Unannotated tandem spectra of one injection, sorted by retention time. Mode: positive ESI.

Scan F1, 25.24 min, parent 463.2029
224.976 (100), 463.202 (33), 223.975 (19), 461.186 (18), 459.171 (5), 208.981 (4), 222.973 (4), 207.972 (3), 460.184 (2)

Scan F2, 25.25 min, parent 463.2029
461.275 (100), 445.317 (28), 460.198 (17), 446.388 (12), 235.235 (10), 444.249 (7), 459.166 (7), 443.240 (7), 403.260 (5), 427.274 (5), 419.056 (3), 458.227 (3), 277.201 (3), 401.354 (3)

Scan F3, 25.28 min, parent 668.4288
650.502 (100), 651.413 (52), 613.361 (36), 633.292 (29), 625.609 (24), 607.226 (24), 610.389 (24), 637.293 (20), 623.956 (19), 552.461 (18), 608.329 (18), 636.514 (16), 583.073 (16), 412.140 (16)

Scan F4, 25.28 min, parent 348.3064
136.060 (100), 305.025 (49), 154.118 (24), 151.095 (24), 233.040 (22), 113.058 (20), 261.034 (19), 215.030 (16), 330.201 (15), 90.062 (14), 290.974 (13), 263.101 (11), 122.848 (10)

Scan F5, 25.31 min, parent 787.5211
787.531 (100), 769.465 (53), 184.083 (26), 569.283 (19), 770.227 (17), 728.686 (17), 568.505 (16), 735.172 (13), 350.105 (12), 778.546 (10), 531.442 (9), 730.744 (7), 756.304 (7), 485.163 (7)

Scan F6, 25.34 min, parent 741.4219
681.539 (100), 723.590 (70), 682.690 (55), 683.418 (42), 724.530 (27), 722.720 (26), 656.355 (23), 485.294 (21), 659.535 (19), 680.784 (19), 705.443 (18), 618.344 (17), 663.357 (15), 657.402 (15)

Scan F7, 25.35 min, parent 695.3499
184.071 (100), 506.346 (54), 557.429 (34), 161.082 (15), 438.745 (15), 150.919 (14), 290.915 (13), 104.106 (13), 552.241 (13)

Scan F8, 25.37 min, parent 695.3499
677.627 (100), 506.381 (63), 637.353 (43), 659.383 (29), 678.637 (24), 557.577 (24), 505.433 (22), 676.793 (18), 552.074 (17), 597.561 (16), 437.234 (15), 636.471 (15), 184.082 (15), 613.683 (14)

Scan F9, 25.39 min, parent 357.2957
316.854 (100), 247.238 (35), 265.249 (34), 267.964 (30), 339.285 (25), 121.100 (24), 287.003 (22), 326.849 (22), 135.115 (22), 95.084 (15), 149.130 (13), 109.100 (13), 227.922 (12), 97.100 (10)

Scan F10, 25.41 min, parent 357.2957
265.212 (100), 339.262 (94), 283.222 (66), 247.197 (21), 245.076 (16), 115.072 (7), 296.274 (6), 227.043 (4), 269.164 (3), 340.249 (3), 133.080 (3), 273.255 (2), 297.212 (2)

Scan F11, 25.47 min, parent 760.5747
184.132 (100), 467.480 (25), 743.550 (17), 383.232 (16), 742.538 (13), 575.509 (10), 505.210 (9), 399.343 (9), 547.446 (8), 504.222 (8), 702.588 (6), 281.127 (5), 431.225 (5), 282.095 (4)

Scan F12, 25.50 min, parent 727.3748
543.394 (100), 544.397 (43), 543.485 (27), 146.979 (27), 184.071 (25), 431.039 (20), 727.367 (18), 195.100 (14), 667.470 (13), 667.392 (12), 544.491 (8), 370.244 (8), 242.771 (8), 440.255 (8)

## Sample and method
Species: Homo sapiens
Mass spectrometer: LTQ Orbitrap Velos
Run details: treatment: pandemic H1N1 influenza virus (Cal04); time: 36 h; extract: MPLEx chloroform/methanol, organic phase (lipids); method: lipidomics LC-MS/MS, positive mode, C18 column, LTQ Orbitrap Velos; material: cultured lung cells, lipid extract; strain: Calu-3
Dataset: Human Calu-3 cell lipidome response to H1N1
